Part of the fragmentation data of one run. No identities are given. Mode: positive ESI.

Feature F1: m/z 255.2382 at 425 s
85.100:820 95.084:999 200.195:642

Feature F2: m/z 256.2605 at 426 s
88.076:99 97.102:54 102.090:58 121.099:60 137.098:83 214.253:58 239.154:39 253.807:37 256.264:999

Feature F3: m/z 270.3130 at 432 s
109.103:64 181.119:80 270.315:999

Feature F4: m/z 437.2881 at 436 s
98.984:621 158.994:87 214.766:82 242.159:85 318.241:85 327.261:79 361.186:159 375.287:87 377.268:291 437.291:999

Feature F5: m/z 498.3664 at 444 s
89.062:202 95.087:97 133.087:186 283.264:999 479.391:135 480.401:91 492.350:117 495.330:169 496.300:80 496.423:142

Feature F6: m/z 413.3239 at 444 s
136.083:69 189.161:118 191.175:64 261.055:59 271.166:61 342.201:66 377.277:74 385.823:64 391.977:61 413.320:999

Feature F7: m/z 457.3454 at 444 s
89.060:103 161.100:38 177.111:90 179.907:50 248.219:40 283.243:67 283.265:228 294.332:49 406.937:36 457.350:999

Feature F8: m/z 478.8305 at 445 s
85.103:56 87.046:51 89.059:147 133.086:98 177.116:231 221.137:94 239.238:95 283.264:999 284.269:155 470.311:95

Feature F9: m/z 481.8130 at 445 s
89.060:222 133.093:125 177.111:187 241.255:96 283.173:91 283.263:999 284.265:440 479.307:108 479.339:239 481.807:837

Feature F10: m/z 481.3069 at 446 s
89.061:62 133.087:95 166.092:52 221.136:38 283.263:522 284.264:217 333.189:45 377.211:54 479.334:65 481.308:999

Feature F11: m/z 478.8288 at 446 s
87.044:59 89.061:113 133.084:73 221.134:54 254.144:56 283.262:999 284.262:248 351.194:107 377.219:60 470.318:79

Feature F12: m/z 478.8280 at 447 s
133.086:110 177.109:89 199.127:47 226.013:46 239.239:92 255.233:65 283.263:999 284.266:229 377.219:58 458.312:48

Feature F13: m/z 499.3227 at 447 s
109.103:72 199.167:57 239.234:48 283.264:937 284.268:105 329.730:44 440.770:51 496.328:60 497.347:57 499.326:999

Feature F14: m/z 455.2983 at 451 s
89.061:47 95.085:29 98.983:36 131.035:36 165.147:37 175.141:60 268.189:32 384.365:46 393.289:40 455.297:999

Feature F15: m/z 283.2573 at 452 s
97.101:621 109.100:621 139.140:648 141.128:756 163.149:675 223.131:756 242.281:594 258.904:702 267.031:999

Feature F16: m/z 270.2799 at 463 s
85.104:31 156.185:29 181.193:25 270.282:999

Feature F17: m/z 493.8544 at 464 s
85.103:95 89.059:108 133.083:116 188.109:105 276.156:101 283.264:999 284.268:300 373.207:116 477.374:102 485.340:116

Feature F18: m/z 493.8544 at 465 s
89.058:447 112.075:164 117.090:185 133.088:287 199.125:202 283.263:999 284.277:287 373.213:207 485.332:325 485.845:223

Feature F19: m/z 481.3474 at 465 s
81.069:79 89.047:47 143.036:39 199.123:42 209.075:42 227.199:50 333.188:45 347.060:47 439.123:40 481.352:999

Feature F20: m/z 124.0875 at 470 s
123.061:36 124.087:999

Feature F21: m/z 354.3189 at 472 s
75.027:183 77.006:126 109.098:133 113.077:166 117.071:139 131.090:123 313.292:322 331.302:999 332.307:193 354.317:299

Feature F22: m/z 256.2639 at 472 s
256.264:999 256.302:379

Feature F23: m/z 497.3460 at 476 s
89.059:141 98.985:129 133.090:261 171.141:147 311.293:285 312.291:129 494.310:168 494.395:129 494.819:216 497.342:999

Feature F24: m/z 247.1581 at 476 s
124.087:999 125.091:117 165.114:90

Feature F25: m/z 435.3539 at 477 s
80.975:64 98.985:999 121.084:64 210.992:64 225.261:69 229.003:67 249.096:64 283.070:84 395.232:69 433.298:118

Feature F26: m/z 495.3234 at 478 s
89.060:114 133.088:115 171.142:66 177.113:145 199.170:89 266.181:100 311.294:999 312.299:241 431.775:53 495.320:873

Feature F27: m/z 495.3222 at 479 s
89.058:63 98.982:43 133.084:71 144.078:43 171.138:33 177.116:37 267.263:56 311.295:569 312.299:115 495.323:999

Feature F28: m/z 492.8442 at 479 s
89.061:132 144.061:59 171.136:85 267.289:50 297.289:51 311.292:999 312.305:149 313.304:51 353.149:54 404.941:54

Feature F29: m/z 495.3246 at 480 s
87.046:70 89.061:85 117.090:50 133.088:102 177.113:66 227.200:61 311.297:638 312.297:142 313.295:71 495.325:999

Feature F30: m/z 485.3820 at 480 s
149.097:28 175.006:26 210.120:35 222.138:27 311.297:181 321.233:31 393.863:37 437.240:24 483.378:25 485.378:999

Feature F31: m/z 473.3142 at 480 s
83.084:59 89.058:241 117.092:163 155.094:65 177.111:92 254.148:57 311.294:999 312.306:210 363.165:69 471.325:235

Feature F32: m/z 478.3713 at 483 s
87.042:97 98.984:165 115.112:107 135.109:126 283.262:999 409.751:110 417.301:104 463.394:324 464.343:101 474.653:107

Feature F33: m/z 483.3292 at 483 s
89.057:55 109.102:44 121.064:44 183.066:60 214.253:53 267.144:65 311.296:45 410.251:47 465.376:45 483.324:999

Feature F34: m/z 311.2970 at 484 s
101.042:78 116.059:55 141.126:105 256.274:61 269.134:58 270.277:78 271.288:47 309.327:61 311.296:999

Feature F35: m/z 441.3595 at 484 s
87.039:90 164.985:90 197.188:92 217.070:60 405.342:65 425.312:98 438.497:130 439.245:81 439.303:315 441.355:999

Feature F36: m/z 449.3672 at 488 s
89.062:68 98.986:95 99.079:53 145.991:65 147.065:61 195.126:44 311.293:999 312.299:182 447.292:54

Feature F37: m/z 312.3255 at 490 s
79.055:107 88.080:156 89.078:96 136.080:78 201.083:107 213.205:71 270.283:210 271.244:82 310.315:124 312.328:999

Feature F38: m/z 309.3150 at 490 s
87.041:469 95.083:612 97.066:449 137.097:326 183.208:836 225.118:510 267.139:469 270.281:958 309.317:999

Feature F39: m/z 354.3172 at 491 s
99.059:90 101.045:106 117.068:90 131.089:130 175.157:90 313.293:351 315.283:137 331.301:999 332.307:188 354.320:280

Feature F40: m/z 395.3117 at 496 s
191.060:53 235.022:53 296.285:104 321.811:84 354.276:66 357.167:58 377.289:46 393.175:81 393.319:76 395.317:999

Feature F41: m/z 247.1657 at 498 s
94.977:60 124.055:46 124.087:999 125.091:101 157.035:67 165.056:56 165.118:82 189.119:43 221.148:50 247.164:184

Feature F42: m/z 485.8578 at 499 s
83.081:53 89.062:100 109.100:61 133.085:63 165.087:85 183.091:59 188.102:66 210.118:59 481.263:94 483.365:999

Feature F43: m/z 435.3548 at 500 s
85.100:71 98.985:999 113.133:57 128.157:57 147.062:52 213.005:80 232.153:71 311.293:180 312.296:149 433.287:103

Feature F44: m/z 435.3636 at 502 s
98.984:999 116.993:188 135.081:56 164.989:70 180.001:53 201.162:53 213.011:76 267.169:121 380.259:72 433.300:73

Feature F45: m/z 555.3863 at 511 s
87.043:28 145.087:48 223.062:56 261.177:21 340.174:22 536.481:28 552.552:18 553.410:30 553.498:20 555.387:999

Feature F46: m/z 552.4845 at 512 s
89.062:446 133.083:601 198.909:398 311.296:763 312.298:661 535.453:999 536.465:817 550.435:446 550.623:500 552.491:763

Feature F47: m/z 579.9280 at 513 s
81.031:655 115.109:753 133.082:770 177.117:720 243.173:983 282.286:803 303.222:720 448.875:589 577.461:655 579.919:999

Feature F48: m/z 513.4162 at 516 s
117.102:37 151.133:28 185.944:30 227.195:28 254.273:32 284.263:35 315.298:29 467.354:36 511.360:218 513.413:999

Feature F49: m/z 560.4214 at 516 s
115.073:214 117.089:187 175.131:214 186.796:170 191.914:98 206.136:98 283.269:149 477.282:146 557.445:999 558.442:574

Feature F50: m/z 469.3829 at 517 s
95.084:27 205.148:24 422.356:38 435.305:28 464.721:38 466.366:41 466.525:35 467.272:43 467.339:94 469.385:999

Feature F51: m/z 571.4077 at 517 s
115.114:375 173.151:232 175.133:119 185.135:91 186.126:110 215.144:94 231.195:171 387.329:91 569.209:124 569.406:999

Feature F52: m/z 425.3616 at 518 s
89.058:60 117.091:83 138.059:60 149.051:60 162.904:49 178.111:70 205.055:91 242.287:77 399.220:62 425.357:999

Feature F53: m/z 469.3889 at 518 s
85.103:44 105.014:44 119.087:79 176.833:57 239.149:72 327.200:49 465.089:65 466.358:54 467.343:129 469.386:999

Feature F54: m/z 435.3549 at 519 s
98.984:999 116.994:115 121.066:42 157.958:49 214.986:77 433.294:142

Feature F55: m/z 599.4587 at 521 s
87.046:714 98.980:714 101.098:650 117.089:999 163.146:618 173.152:603 199.167:666 273.194:697 281.246:714 597.438:777

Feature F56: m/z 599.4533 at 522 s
87.046:58 115.112:41 117.091:72 133.090:47 173.153:160 175.134:61 185.136:58 231.191:61 233.175:45 599.449:999

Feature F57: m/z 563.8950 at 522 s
227.201:999 228.202:253 232.162:268 233.181:290 282.278:739 309.330:304 310.310:854 499.841:261 561.323:883 563.895:246

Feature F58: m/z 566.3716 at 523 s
227.108:93 227.197:290 281.296:100 282.280:370 284.291:97 310.314:180 311.294:124 311.314:132 563.872:90 566.371:999

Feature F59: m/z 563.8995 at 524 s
227.201:999 255.231:130 282.279:535 299.312:149 310.308:548 327.344:152 414.491:159 561.338:172 562.318:243 563.897:130

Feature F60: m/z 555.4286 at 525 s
87.045:91 157.119:93 203.129:81 228.205:95 293.210:77 299.061:137 495.428:79 553.403:79 553.859:151 555.424:999

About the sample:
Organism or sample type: Homo sapiens
Mass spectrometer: maXis impact HD
Sample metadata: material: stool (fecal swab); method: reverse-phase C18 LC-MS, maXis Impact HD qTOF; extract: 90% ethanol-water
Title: American Gut Phase 1 - Metabolomics
